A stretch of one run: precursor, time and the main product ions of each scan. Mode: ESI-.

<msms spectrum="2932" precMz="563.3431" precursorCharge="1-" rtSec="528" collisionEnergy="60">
<peak_mz>414.6624 180.8869 145.9640 90.9521 79.0703 63.9182 59.9870</peak_mz>
<abundance>100 80 90 82 79 92 76</abundance>
</msms>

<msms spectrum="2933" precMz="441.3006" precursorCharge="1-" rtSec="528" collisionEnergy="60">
<peak_mz>425.9045 135.0435 92.1248 81.0332 78.9576</peak_mz>
<abundance>14 15 12 14 100</abundance>
</msms>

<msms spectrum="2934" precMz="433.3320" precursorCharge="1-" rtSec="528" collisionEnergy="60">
<peak_mz>411.8688 298.2812 245.4771 232.3064 216.4937 150.4955 92.3463 92.3414 79.5396 71.4102 62.6854 55.4899</peak_mz>
<abundance>35 33 34 33 33 27 30 100 31 27 28 23</abundance>
</msms>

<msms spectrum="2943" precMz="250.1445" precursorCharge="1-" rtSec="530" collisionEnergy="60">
<peak_mz>139.2985 119.4705 92.3419 84.4662 77.9412 75.2765 71.7372 63.7175 63.4547 62.4247 53.7005</peak_mz>
<abundance>26 24 100 20 19 21 21 23 26 20 21</abundance>
</msms>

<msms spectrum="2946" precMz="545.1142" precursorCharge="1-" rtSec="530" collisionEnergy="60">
<peak_mz>533.9448 434.5732 238.1236 187.6115 184.4311 127.2249 118.2735 92.3450 82.9928 71.6332 58.4648 55.7007 52.1687</peak_mz>
<abundance>41 40 36 34 34 32 35 100 35 32 29 30 33</abundance>
</msms>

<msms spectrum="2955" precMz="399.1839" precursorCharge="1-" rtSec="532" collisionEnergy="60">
<peak_mz>117.9273 116.9272 115.9194 100.9321 100.9246 99.9244 84.9372</peak_mz>
<abundance>5 100 20 10 5 94 3</abundance>
</msms>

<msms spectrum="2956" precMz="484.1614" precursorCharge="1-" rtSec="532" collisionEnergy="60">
<peak_mz>258.9661 117.9275 116.9271 115.9194 100.9322 100.9250 99.9244 70.9983 61.9869</peak_mz>
<abundance>3 3 100 25 6 2 89 3 5</abundance>
</msms>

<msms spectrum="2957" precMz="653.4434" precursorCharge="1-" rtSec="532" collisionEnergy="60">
<peak_mz>416.3988 315.1676 298.8635 211.8103 142.1247 57.9665</peak_mz>
<abundance>73 100 71 67 65 67</abundance>
</msms>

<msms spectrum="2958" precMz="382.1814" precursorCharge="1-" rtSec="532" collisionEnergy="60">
<peak_mz>155.4629 116.9271 108.3808 100.9244 99.9245 96.4381 78.3645</peak_mz>
<abundance>7 9 6 13 100 6 7</abundance>
</msms>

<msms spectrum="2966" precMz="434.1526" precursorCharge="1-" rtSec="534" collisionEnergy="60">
<peak_mz>183.5086 149.6508 115.8245 99.9236 95.8036 92.3424 77.0141 66.9355 58.4441</peak_mz>
<abundance>18 23 24 26 21 100 21 19 19</abundance>
</msms>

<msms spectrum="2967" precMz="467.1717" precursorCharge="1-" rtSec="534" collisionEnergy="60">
<peak_mz>445.9417 440.3160 349.3556 166.8572 144.9396 99.9243 77.9073 61.9871</peak_mz>
<abundance>70 76 73 68 70 76 66 100</abundance>
</msms>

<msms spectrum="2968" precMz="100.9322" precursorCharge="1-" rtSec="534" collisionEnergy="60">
<peak_mz>100.9593 100.9321 100.9245 99.9243</peak_mz>
<abundance>2 6 10 100</abundance>
</msms>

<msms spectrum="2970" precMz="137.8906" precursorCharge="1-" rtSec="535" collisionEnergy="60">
<peak_mz>137.8905 101.9284 101.9226 100.9245 99.9244 93.0330</peak_mz>
<abundance>11 2 16 30 100 6</abundance>
</msms>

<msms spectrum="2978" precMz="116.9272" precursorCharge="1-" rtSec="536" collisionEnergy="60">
<peak_mz>116.9271 100.9245 99.9243</peak_mz>
<abundance>12 12 100</abundance>
</msms>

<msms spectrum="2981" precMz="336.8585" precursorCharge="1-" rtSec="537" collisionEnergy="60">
<peak_mz>289.9732 176.8634 162.1945 96.1263 94.9487 50.9925</peak_mz>
<abundance>96 86 100 96 87 77</abundance>
</msms>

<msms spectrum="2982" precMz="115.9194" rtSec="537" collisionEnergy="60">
<peak_mz>115.9193 100.9245 99.9243</peak_mz>
<abundance>12 5 100</abundance>
</msms>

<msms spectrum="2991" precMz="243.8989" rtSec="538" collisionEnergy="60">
<peak_mz>89.9244 61.9869</peak_mz>
<abundance>2 100</abundance>
</msms>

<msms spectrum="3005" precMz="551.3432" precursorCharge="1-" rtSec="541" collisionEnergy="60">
<peak_mz>502.2968 165.8846 121.0155 101.4475 92.3421 78.1425 73.7686 73.3060 60.4909</peak_mz>
<abundance>32 30 34 33 100 25 26 30 23</abundance>
</msms>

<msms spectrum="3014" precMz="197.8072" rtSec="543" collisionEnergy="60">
<peak_mz>162.8378 160.8408 105.9558 104.0841 61.9868 51.0053</peak_mz>
<abundance>100 21 5 5 34 4</abundance>
</msms>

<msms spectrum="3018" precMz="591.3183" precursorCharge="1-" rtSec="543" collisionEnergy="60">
<peak_mz>568.2548 520.9070 376.2326 279.2392</peak_mz>
<abundance>100 89 84 91</abundance>
</msms>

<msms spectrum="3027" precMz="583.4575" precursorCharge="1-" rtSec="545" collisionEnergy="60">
<peak_mz>340.8317 238.1061 198.0335 196.0952 161.8696</peak_mz>
<abundance>94 100 92 100 91</abundance>
</msms>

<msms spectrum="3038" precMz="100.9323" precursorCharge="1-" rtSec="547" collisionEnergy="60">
<peak_mz>100.9594 100.9321 100.9245 99.9244</peak_mz>
<abundance>2 6 9 100</abundance>
</msms>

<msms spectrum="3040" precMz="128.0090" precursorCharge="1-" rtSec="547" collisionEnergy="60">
<peak_mz>95.7683 95.0823 92.3421 90.4540 83.6904 69.0352 63.6853</peak_mz>
<abundance>73 68 100 71 74 58 65</abundance>
</msms>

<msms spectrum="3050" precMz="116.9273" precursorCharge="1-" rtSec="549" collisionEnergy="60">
<peak_mz>116.9271 100.9245 99.9244</peak_mz>
<abundance>11 13 100</abundance>
</msms>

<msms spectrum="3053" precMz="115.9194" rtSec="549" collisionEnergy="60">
<peak_mz>115.9194 100.9245 99.9244</peak_mz>
<abundance>13 5 100</abundance>
</msms>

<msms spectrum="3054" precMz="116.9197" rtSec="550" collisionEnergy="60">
<peak_mz>100.9245 99.9244</peak_mz>
<abundance>14 100</abundance>
</msms>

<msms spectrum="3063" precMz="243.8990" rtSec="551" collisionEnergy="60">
<peak_mz>61.9869</peak_mz>
<abundance>100</abundance>
</msms>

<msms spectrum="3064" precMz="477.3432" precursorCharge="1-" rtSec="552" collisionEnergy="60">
<peak_mz>393.4147 371.1826 142.0767 50.9307</peak_mz>
<abundance>100 89 95 75</abundance>
</msms>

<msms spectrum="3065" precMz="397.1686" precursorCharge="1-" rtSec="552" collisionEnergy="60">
<peak_mz>364.3585 117.9275 116.9271 115.9195 100.9321 100.9251 99.9243</peak_mz>
<abundance>4 5 95 26 7 3 100</abundance>
</msms>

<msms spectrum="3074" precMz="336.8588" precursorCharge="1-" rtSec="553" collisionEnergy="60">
<peak_mz>92.3423 83.1334 82.9942 65.5555 51.3423</peak_mz>
<abundance>100 22 26 28 23</abundance>
</msms>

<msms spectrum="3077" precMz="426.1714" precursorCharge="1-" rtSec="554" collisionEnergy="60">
<peak_mz>384.0397 322.9914 280.8888 244.9434 242.1209 191.9780 153.8376 99.9243</peak_mz>
<abundance>20 17 19 17 17 17 19 100</abundance>
</msms>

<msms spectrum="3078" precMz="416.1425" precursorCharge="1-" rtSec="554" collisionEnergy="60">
<peak_mz>296.8599 118.8980 117.0009 99.9245</peak_mz>
<abundance>21 84 20 100</abundance>
</msms>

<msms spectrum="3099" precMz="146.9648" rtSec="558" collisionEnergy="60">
<peak_mz>61.9869</peak_mz>
<abundance>100</abundance>
</msms>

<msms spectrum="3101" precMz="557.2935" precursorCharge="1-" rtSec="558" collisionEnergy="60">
<peak_mz>527.0951 326.3766 232.9639 115.9193 110.9662 100.9321 99.9242 72.0618</peak_mz>
<abundance>4 4 4 100 4 25 33 4</abundance>
</msms>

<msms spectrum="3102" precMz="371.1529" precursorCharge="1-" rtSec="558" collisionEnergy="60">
<peak_mz>217.2151 182.1088 121.0076 116.9272 115.9194 111.9093 99.9244 69.8855</peak_mz>
<abundance>7 5 5 100 11 5 91 4</abundance>
</msms>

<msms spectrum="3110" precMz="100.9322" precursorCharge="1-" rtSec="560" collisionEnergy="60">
<peak_mz>100.9595 100.9321 100.9245 99.9244</peak_mz>
<abundance>2 5 9 100</abundance>
</msms>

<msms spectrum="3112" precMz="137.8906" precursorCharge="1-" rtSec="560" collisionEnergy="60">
<peak_mz>137.8906 101.9228 100.9247 99.9244 93.0330 55.0161</peak_mz>
<abundance>5 7 26 100 15 3</abundance>
</msms>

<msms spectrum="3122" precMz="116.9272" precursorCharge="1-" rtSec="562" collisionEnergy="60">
<peak_mz>116.9272 100.9245 99.9244</peak_mz>
<abundance>13 13 100</abundance>
</msms>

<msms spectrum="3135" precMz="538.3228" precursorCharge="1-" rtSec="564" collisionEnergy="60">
<peak_mz>127.8653 102.3824 100.5217 91.5253 81.3309 78.9575 76.5075 72.8301 61.9869</peak_mz>
<abundance>4 5 4 5 5 5 5 5 100</abundance>
</msms>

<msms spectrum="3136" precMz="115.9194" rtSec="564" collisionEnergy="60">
<peak_mz>115.9194 100.9246 99.9245</peak_mz>
<abundance>12 4 100</abundance>
</msms>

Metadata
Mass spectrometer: Thermo Q Exactive Orbitrap
Sample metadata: run type: pooled QC; chromatography: Reversed phase; ACQUITY UPLC HSS T3 (100 x 2.1mm, 1.8um); duration: 2 weeks; material: Feces
Project: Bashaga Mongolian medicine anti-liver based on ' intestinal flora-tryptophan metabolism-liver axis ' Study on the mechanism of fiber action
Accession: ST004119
